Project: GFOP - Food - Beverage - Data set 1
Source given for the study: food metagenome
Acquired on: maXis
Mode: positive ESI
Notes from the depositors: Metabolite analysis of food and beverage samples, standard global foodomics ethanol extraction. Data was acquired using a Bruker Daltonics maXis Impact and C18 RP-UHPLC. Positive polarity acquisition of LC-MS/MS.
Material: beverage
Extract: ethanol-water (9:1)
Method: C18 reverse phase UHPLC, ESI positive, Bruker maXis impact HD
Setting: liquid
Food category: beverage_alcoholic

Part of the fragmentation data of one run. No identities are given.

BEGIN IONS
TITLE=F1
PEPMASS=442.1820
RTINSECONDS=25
84.0460 12
129.0660 4
130.0492 18
134.0626 10
147.0788 5
151.0880 6
157.0616 10
177.0069 4
199.0888 5
217.0990 4
218.0821 5
227.0788 5
231.0816 5
233.0595 5
245.0931 19
246.0943 6
247.0823 5
263.1030 25
280.1289 100
281.1323 15
442.1840 19
END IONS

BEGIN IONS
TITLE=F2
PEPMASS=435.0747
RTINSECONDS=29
153.0409 17
154.0428 7
229.0316 100
230.0316 8
231.0836 8
299.0613 12
300.0622 16
END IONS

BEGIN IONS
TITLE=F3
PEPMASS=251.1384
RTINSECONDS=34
89.0405 5
117.0347 19
135.0450 37
145.0290 34
163.0388 100
164.0426 15
END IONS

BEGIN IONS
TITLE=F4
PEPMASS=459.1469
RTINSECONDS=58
151.0381 4
313.0887 15
314.0976 3
331.1013 4
431.1545 4
459.1472 100
END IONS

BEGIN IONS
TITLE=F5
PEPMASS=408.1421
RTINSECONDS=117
166.0452 12
195.0857 16
204.0639 7
217.0697 100
223.0679 4
232.0731 38
235.0808 19
241.0767 51
251.0467 5
269.0527 5
287.0650 11
320.1031 11
END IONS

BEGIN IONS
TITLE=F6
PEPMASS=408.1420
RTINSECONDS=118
144.0385 8
153.0446 6
166.0471 11
175.0504 5
194.0797 5
195.0893 14
196.0898 7
204.0617 10
217.0705 100
232.0727 56
235.0813 28
241.0777 55
287.0666 8
320.1068 13
END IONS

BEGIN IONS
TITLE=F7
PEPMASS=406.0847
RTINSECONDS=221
98.9755 5
129.0235 7
153.0168 6
201.0076 5
219.0185 12
237.0271 16
261.0317 6
302.9971 5
303.0498 100
304.0540 19
305.0529 8
377.0199 14
395.0247 10
396.0396 5
404.0926 6
END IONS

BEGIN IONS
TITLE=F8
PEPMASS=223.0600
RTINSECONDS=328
131.0019 21
151.0238 14
190.9997 56
207.0318 59
209.0114 100
210.0128 12
END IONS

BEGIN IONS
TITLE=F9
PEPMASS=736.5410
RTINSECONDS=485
162.0757 7
180.0863 18
222.0973 16
643.9955 8
700.5205 5
701.5157 4
718.5262 26
719.5234 13
736.5375 100
END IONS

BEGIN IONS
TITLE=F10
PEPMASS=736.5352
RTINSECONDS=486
162.0756 7
180.0881 17
204.0870 3
222.0939 7
252.1062 3
644.0082 7
682.4991 4
700.5111 4
701.5154 5
718.5240 25
719.5261 12
720.5333 3
736.5358 100
END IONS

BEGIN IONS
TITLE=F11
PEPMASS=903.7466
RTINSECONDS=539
599.4988 11
601.5209 8
602.5231 7
621.4803 5
623.4926 8
903.7421 100
END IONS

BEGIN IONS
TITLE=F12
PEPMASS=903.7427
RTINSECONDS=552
263.2374 4
599.5037 4
600.5150 4
601.5226 10
602.5183 6
621.4854 3
623.5048 8
624.4996 3
903.7430 100
END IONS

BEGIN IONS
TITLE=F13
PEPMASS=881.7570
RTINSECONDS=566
151.1472 5
184.0782 14
263.2356 5
525.4702 6
543.4771 8
575.5061 9
576.5222 5
598.4860 5
599.5035 45
600.5029 17
603.5321 8
617.5103 7
877.7258 35
878.7280 75
879.7280 18
881.7615 100
END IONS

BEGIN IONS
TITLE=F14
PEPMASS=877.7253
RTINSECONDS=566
184.0758 10
261.2228 5
265.2553 4
339.2824 4
453.4302 6
543.4722 5
575.5027 14
576.4967 4
577.5314 4
597.4879 7
599.5071 26
600.5067 6
603.5420 4
621.4874 7
689.6449 4
877.7254 100
END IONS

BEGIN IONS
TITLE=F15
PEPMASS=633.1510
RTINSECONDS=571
223.0642 11
224.0643 4
225.0556 6
226.0458 3
227.0414 2
268.9936 4
285.0089 5
286.0128 3
287.0083 4
299.0604 6
300.0614 8
301.0589 7
355.0702 12
356.0705 12
357.0685 17
358.0701 5
359.0568 3
361.0267 5
371.0961 2
372.1050 2
373.0948 4
633.1504 100
END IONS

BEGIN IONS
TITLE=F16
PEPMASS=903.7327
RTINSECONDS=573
109.1009 3
123.1187 3
263.2382 4
599.5013 5
600.4993 6
601.5144 11
602.5211 11
603.5189 5
621.4874 7
622.4987 4
623.4982 14
903.7412 100
END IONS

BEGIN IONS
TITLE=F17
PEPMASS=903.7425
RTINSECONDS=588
263.2355 3
599.5031 4
600.5057 4
601.5253 7
602.5154 9
603.5303 6
604.5360 2
621.4811 5
623.5009 10
624.4973 2
903.7402 100
END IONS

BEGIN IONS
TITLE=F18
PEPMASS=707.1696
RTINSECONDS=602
223.0634 7
224.0629 4
225.0615 6
281.0500 3
285.0097 5
286.0109 3
287.0051 3
299.0643 8
300.0636 5
301.0607 6
355.0705 14
356.0700 8
357.0681 16
358.0636 4
359.0276 4
360.0298 5
361.0242 5
372.1034 4
373.1019 3
429.0904 3
431.0863 4
707.1677 100
END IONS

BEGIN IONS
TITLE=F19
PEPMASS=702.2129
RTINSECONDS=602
149.0456 10
223.0634 45
224.0630 13
225.0453 17
281.0517 11
285.0086 31
286.0128 12
297.0834 13
299.0624 61
300.0648 15
355.0693 100
356.0695 35
357.0695 21
358.0666 9
359.0279 51
360.0291 19
361.0281 11
371.1020 29
372.0988 11
373.0968 10
429.0900 23
430.0903 15
END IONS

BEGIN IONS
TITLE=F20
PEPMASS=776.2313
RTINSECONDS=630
149.0447 8
223.0631 33
225.0474 9
281.0508 13
285.0093 22
286.0081 7
297.0829 8
299.0619 46
300.0627 12
301.0594 8
341.0173 7
355.0691 100
356.0712 36
357.0685 24
359.0281 38
371.1024 40
372.1006 11
373.0956 8
429.0885 19
430.0913 10
431.0865 7
445.1194 8
END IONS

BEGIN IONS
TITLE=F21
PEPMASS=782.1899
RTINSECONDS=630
184.0756 5
223.0623 8
225.0577 5
281.0505 4
282.0500 3
285.0101 4
299.0641 8
300.0604 7
301.0570 4
355.0720 13
356.0717 12
357.0684 22
358.0663 13
359.0277 5
360.0280 4
361.0288 6
362.0272 6
371.1064 5
373.0979 5
430.0930 4
431.0846 4
782.1856 100
END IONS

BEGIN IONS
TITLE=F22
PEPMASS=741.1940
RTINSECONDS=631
73.0501 10
149.0454 40
167.0558 36
225.0424 31
239.0949 34
240.0952 11
262.2553 12
281.0519 27
285.0104 14
299.0614 100
300.0640 32
301.0553 14
341.0179 16
344.9779 20
355.0657 22
359.0292 49
360.0254 16
415.0354 17
416.0369 12
513.2483 11
625.3641 15
681.4304 13
END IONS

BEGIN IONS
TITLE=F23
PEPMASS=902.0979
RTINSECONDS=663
87.0450 3
206.1399 4
417.2416 4
475.2731 5
591.3725 5
599.5043 4
601.5158 6
602.5181 4
707.4445 7
902.0975 100
END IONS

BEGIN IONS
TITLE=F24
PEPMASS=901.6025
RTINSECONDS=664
87.0450 4
229.1425 3
475.2953 3
533.3295 3
575.4971 3
591.3796 3
599.5074 4
600.5016 3
601.5179 4
603.5385 3
765.5049 4
901.5938 100
END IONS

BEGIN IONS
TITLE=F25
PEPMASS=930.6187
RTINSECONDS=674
337.1702 3
475.2877 6
591.3735 4
599.5068 6
600.5063 4
601.5159 9
649.4062 4
707.4575 4
708.4610 3
823.5353 3
928.6276 4
930.6174 100
END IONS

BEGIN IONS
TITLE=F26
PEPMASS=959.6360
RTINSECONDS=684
200.1234 6
475.2862 6
533.3334 5
591.3683 5
649.4028 5
650.4163 4
707.4573 9
823.5334 6
940.6226 3
957.1470 6
957.6564 5
959.6360 100
END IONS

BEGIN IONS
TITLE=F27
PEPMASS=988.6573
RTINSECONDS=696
87.0446 4
475.2917 3
649.4150 6
707.4561 4
765.4944 5
824.5435 3
988.6624 100
END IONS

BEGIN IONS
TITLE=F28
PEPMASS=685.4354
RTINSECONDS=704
685.4363 100
END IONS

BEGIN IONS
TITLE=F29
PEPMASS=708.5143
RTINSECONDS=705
439.2042 13
495.2654 60
496.2695 17
551.3292 99
552.3326 35
553.3342 5
607.2966 5
607.3904 100
608.3947 41
609.3970 9
663.4542 95
664.4559 40
665.4603 11
END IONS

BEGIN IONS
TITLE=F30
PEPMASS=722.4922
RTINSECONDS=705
439.2044 4
495.2667 24
496.2688 8
551.3289 32
552.3328 12
607.3912 31
608.3942 14
663.4539 21
664.4578 12
685.4367 100
686.4393 28
END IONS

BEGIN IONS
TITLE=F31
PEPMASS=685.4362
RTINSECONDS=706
685.4359 100
END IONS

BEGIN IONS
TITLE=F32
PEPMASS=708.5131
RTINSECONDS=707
439.2034 13
495.2664 72
496.2707 27
497.2719 6
551.3289 100
552.3322 40
553.3353 8
607.3903 98
608.3956 46
609.3958 9
663.4525 89
664.4570 46
665.4584 11
END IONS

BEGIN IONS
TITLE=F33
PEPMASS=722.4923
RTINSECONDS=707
439.2045 4
495.2664 23
496.2705 7
551.3287 28
552.3336 12
607.3911 29
608.3947 12
663.4542 20
664.4568 8
685.4362 100
686.4393 26
END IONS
